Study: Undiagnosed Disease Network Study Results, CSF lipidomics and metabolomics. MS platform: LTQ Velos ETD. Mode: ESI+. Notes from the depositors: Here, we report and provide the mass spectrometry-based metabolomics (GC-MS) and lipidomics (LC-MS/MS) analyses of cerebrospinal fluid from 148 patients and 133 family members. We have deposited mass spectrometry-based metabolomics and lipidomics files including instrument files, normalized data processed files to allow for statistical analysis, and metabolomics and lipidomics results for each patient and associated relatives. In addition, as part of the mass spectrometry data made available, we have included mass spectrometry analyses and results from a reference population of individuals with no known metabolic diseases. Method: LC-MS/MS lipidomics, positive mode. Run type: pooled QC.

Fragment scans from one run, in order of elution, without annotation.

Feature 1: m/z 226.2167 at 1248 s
m/z:57.981 | int:24
m/z:100.127 | int:1000
m/z:141.151 | int:597
m/z:143.085 | int:42
m/z:150.183 | int:292
m/z:166.144 | int:854
m/z:167.149 | int:916
m/z:168.175 | int:265
m/z:180.232 | int:62
m/z:184.176 | int:133
m/z:208.222 | int:405
m/z:209.236 | int:197

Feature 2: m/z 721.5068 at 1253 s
m/z:184.081 | int:524
m/z:375.175 | int:177
m/z:547.297 | int:198
m/z:575.487 | int:164
m/z:578.570 | int:166
m/z:601.602 | int:231
m/z:643.278 | int:198
m/z:659.336 | int:206
m/z:661.595 | int:345
m/z:663.612 | int:683
m/z:678.719 | int:185
m/z:685.331 | int:165
m/z:703.202 | int:421
m/z:704.386 | int:1000

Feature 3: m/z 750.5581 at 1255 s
m/z:184.074 | int:1000
m/z:185.077 | int:222
m/z:186.077 | int:52

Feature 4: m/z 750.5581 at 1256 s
m/z:184.034 | int:1000
m/z:185.026 | int:196
m/z:186.058 | int:65
m/z:390.224 | int:39
m/z:496.351 | int:27
m/z:609.608 | int:27
m/z:625.578 | int:96
m/z:626.664 | int:98
m/z:663.572 | int:211
m/z:664.752 | int:38
m/z:692.703 | int:23
m/z:707.329 | int:39
m/z:732.628 | int:25
m/z:733.531 | int:21

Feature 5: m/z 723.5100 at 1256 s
m/z:599.582 | int:92
m/z:607.710 | int:40
m/z:608.537 | int:23
m/z:625.605 | int:21
m/z:635.363 | int:28
m/z:662.655 | int:24
m/z:663.494 | int:572
m/z:664.520 | int:1000
m/z:665.552 | int:23
m/z:704.645 | int:26
m/z:705.573 | int:210
m/z:706.612 | int:180

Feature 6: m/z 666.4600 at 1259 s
m/z:440.207 | int:54
m/z:441.211 | int:135
m/z:442.213 | int:90
m/z:495.255 | int:59
m/z:496.271 | int:321
m/z:497.273 | int:1000
m/z:498.276 | int:966
m/z:552.334 | int:88
m/z:553.336 | int:532
m/z:554.338 | int:869
m/z:577.055 | int:25
m/z:597.307 | int:25
m/z:609.400 | int:73
m/z:610.403 | int:293

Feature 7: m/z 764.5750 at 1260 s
m/z:102.128 | int:1000
m/z:184.074 | int:172
m/z:185.078 | int:37
m/z:186.078 | int:28
m/z:387.289 | int:20

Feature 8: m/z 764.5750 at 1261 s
m/z:184.113 | int:68
m/z:378.324 | int:102
m/z:387.425 | int:29
m/z:404.335 | int:80
m/z:522.536 | int:14
m/z:583.645 | int:50
m/z:663.634 | int:72
m/z:679.404 | int:14
m/z:704.556 | int:17
m/z:706.608 | int:18
m/z:728.654 | int:20
m/z:746.495 | int:116
m/z:747.586 | int:36
m/z:764.573 | int:1000

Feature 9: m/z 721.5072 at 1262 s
m/z:184.068 | int:1000
m/z:185.179 | int:290
m/z:279.178 | int:234
m/z:359.208 | int:130
m/z:383.381 | int:255
m/z:396.115 | int:270
m/z:399.237 | int:337
m/z:403.314 | int:178
m/z:533.372 | int:197
m/z:607.413 | int:181
m/z:611.876 | int:122
m/z:633.138 | int:159
m/z:663.400 | int:316
m/z:677.455 | int:124

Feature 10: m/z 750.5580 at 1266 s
m/z:125.000 | int:29
m/z:148.849 | int:20
m/z:184.073 | int:1000
m/z:185.077 | int:164
m/z:186.078 | int:45
m/z:467.900 | int:23
m/z:495.233 | int:33
m/z:691.518 | int:29

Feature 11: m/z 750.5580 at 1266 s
m/z:184.068 | int:1000
m/z:185.076 | int:267
m/z:186.068 | int:123
m/z:364.347 | int:121
m/z:609.613 | int:423
m/z:625.627 | int:339
m/z:626.654 | int:289
m/z:663.305 | int:210
m/z:691.440 | int:702
m/z:707.578 | int:131
m/z:732.145 | int:247
m/z:732.939 | int:131
m/z:733.630 | int:211
m/z:741.016 | int:109

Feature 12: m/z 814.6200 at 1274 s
m/z:184.053 | int:1000
m/z:185.040 | int:264
m/z:186.049 | int:72
m/z:367.241 | int:92
m/z:430.382 | int:28
m/z:521.349 | int:26
m/z:546.323 | int:22
m/z:673.652 | int:41
m/z:691.528 | int:39
m/z:755.636 | int:56
m/z:771.557 | int:829
m/z:796.657 | int:50
m/z:797.752 | int:22

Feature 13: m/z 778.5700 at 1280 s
m/z:311.330 | int:25
m/z:385.309 | int:146
m/z:386.310 | int:304
m/z:387.304 | int:189
m/z:389.364 | int:323
m/z:390.319 | int:901
m/z:392.323 | int:661
m/z:393.332 | int:1000
m/z:394.303 | int:534
m/z:637.615 | int:61
m/z:748.824 | int:20
m/z:760.634 | int:523
m/z:761.579 | int:30

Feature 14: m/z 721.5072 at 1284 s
m/z:184.021 | int:1000
m/z:185.152 | int:73
m/z:561.191 | int:23
m/z:591.341 | int:43
m/z:607.453 | int:27
m/z:661.415 | int:106
m/z:662.948 | int:40
m/z:685.584 | int:24
m/z:703.669 | int:85
m/z:704.567 | int:38

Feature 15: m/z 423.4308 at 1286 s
m/z:381.193 | int:123
m/z:406.461 | int:1000

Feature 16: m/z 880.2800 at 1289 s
m/z:163.061 | int:43
m/z:207.069 | int:22
m/z:223.064 | int:36
m/z:237.080 | int:1000
m/z:238.080 | int:258
m/z:239.076 | int:219
m/z:311.098 | int:55
m/z:312.099 | int:22
m/z:313.096 | int:25

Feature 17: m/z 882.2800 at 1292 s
m/z:163.060 | int:51
m/z:223.063 | int:44
m/z:225.059 | int:26
m/z:237.080 | int:1000
m/z:238.080 | int:433
m/z:239.076 | int:550
m/z:240.077 | int:109
m/z:241.073 | int:34
m/z:311.098 | int:38
m/z:312.100 | int:32
m/z:313.096 | int:49

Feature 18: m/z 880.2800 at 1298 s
m/z:163.060 | int:51
m/z:223.063 | int:28
m/z:237.080 | int:1000
m/z:238.080 | int:234
m/z:239.076 | int:207
m/z:311.097 | int:56
m/z:312.100 | int:21
m/z:313.095 | int:21

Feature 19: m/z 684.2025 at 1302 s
m/z:149.045 | int:261
m/z:207.033 | int:75
m/z:221.084 | int:469
m/z:225.043 | int:287
m/z:239.095 | int:122
m/z:281.051 | int:178
m/z:285.010 | int:151
m/z:299.062 | int:107
m/z:341.018 | int:1000
m/z:355.070 | int:663
m/z:359.029 | int:735
m/z:400.984 | int:157
m/z:429.089 | int:375
m/z:475.004 | int:82

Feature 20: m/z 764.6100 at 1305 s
m/z:184.082 | int:1000
m/z:185.071 | int:240
m/z:186.074 | int:89
m/z:764.619 | int:127

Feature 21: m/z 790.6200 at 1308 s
m/z:184.072 | int:1000
m/z:185.047 | int:240
m/z:186.061 | int:83
m/z:747.566 | int:30

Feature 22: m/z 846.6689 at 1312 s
m/z:504.323 | int:507
m/z:506.397 | int:126
m/z:661.752 | int:81
m/z:684.880 | int:46
m/z:705.896 | int:82
m/z:786.682 | int:72
m/z:787.580 | int:198
m/z:788.655 | int:1000
m/z:810.686 | int:205
m/z:811.803 | int:78
m/z:816.841 | int:68
m/z:826.681 | int:39
m/z:828.834 | int:93
m/z:829.833 | int:98

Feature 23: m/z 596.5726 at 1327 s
m/z:411.325 | int:98
m/z:467.422 | int:346
m/z:511.228 | int:103
m/z:522.768 | int:160
m/z:523.424 | int:417
m/z:535.746 | int:121
m/z:536.510 | int:99
m/z:537.511 | int:102
m/z:538.382 | int:288
m/z:539.410 | int:105
m/z:578.450 | int:602
m/z:579.546 | int:1000
m/z:580.447 | int:80
m/z:587.348 | int:89

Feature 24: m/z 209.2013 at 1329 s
m/z:100.094 | int:96
m/z:113.116 | int:15
m/z:135.061 | int:24
m/z:139.094 | int:201
m/z:149.075 | int:220
m/z:153.083 | int:62
m/z:165.023 | int:21
m/z:167.197 | int:134
m/z:177.197 | int:15
m/z:181.036 | int:31
m/z:182.215 | int:338
m/z:191.115 | int:383
m/z:206.238 | int:16
m/z:209.200 | int:1000

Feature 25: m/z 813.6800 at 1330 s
m/z:184.059 | int:1000
m/z:185.063 | int:280
m/z:186.126 | int:121
m/z:753.523 | int:32
m/z:754.625 | int:45
m/z:795.737 | int:335
m/z:796.717 | int:133

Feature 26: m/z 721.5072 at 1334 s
m/z:95.862 | int:144
m/z:184.073 | int:1000
m/z:259.170 | int:174
m/z:348.929 | int:157
m/z:415.427 | int:173
m/z:497.355 | int:156

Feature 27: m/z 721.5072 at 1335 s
m/z:184.110 | int:311
m/z:571.315 | int:185
m/z:633.432 | int:264
m/z:636.566 | int:339
m/z:661.391 | int:757
m/z:663.793 | int:539
m/z:677.501 | int:260
m/z:678.670 | int:180
m/z:685.443 | int:404
m/z:686.289 | int:216
m/z:689.875 | int:193
m/z:702.771 | int:374
m/z:703.677 | int:1000
m/z:704.613 | int:310

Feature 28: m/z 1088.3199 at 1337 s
m/z:430.299 | int:198
m/z:431.010 | int:181
m/z:504.334 | int:175
m/z:810.756 | int:178
m/z:938.720 | int:232
m/z:998.720 | int:190
m/z:1003.683 | int:351
m/z:1012.773 | int:189
m/z:1021.436 | int:171
m/z:1028.127 | int:299
m/z:1028.937 | int:192
m/z:1030.654 | int:309
m/z:1039.335 | int:366
m/z:1070.797 | int:1000

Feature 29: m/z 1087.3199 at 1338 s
m/z:688.460 | int:219
m/z:739.629 | int:521
m/z:799.058 | int:219
m/z:802.757 | int:327
m/z:1002.704 | int:1000
m/z:1009.997 | int:231
m/z:1027.057 | int:203
m/z:1038.394 | int:270
m/z:1040.646 | int:353
m/z:1044.038 | int:404
m/z:1052.201 | int:250
m/z:1069.032 | int:209
m/z:1070.056 | int:548
m/z:1071.219 | int:199

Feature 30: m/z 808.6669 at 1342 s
m/z:146.982 | int:165
m/z:162.206 | int:58
m/z:184.073 | int:493
m/z:185.077 | int:102
m/z:262.253 | int:580
m/z:263.256 | int:359
m/z:264.271 | int:87
m/z:535.494 | int:64
m/z:539.580 | int:57
m/z:624.566 | int:132
m/z:625.575 | int:1000
m/z:749.566 | int:343
m/z:787.461 | int:64
m/z:790.467 | int:131
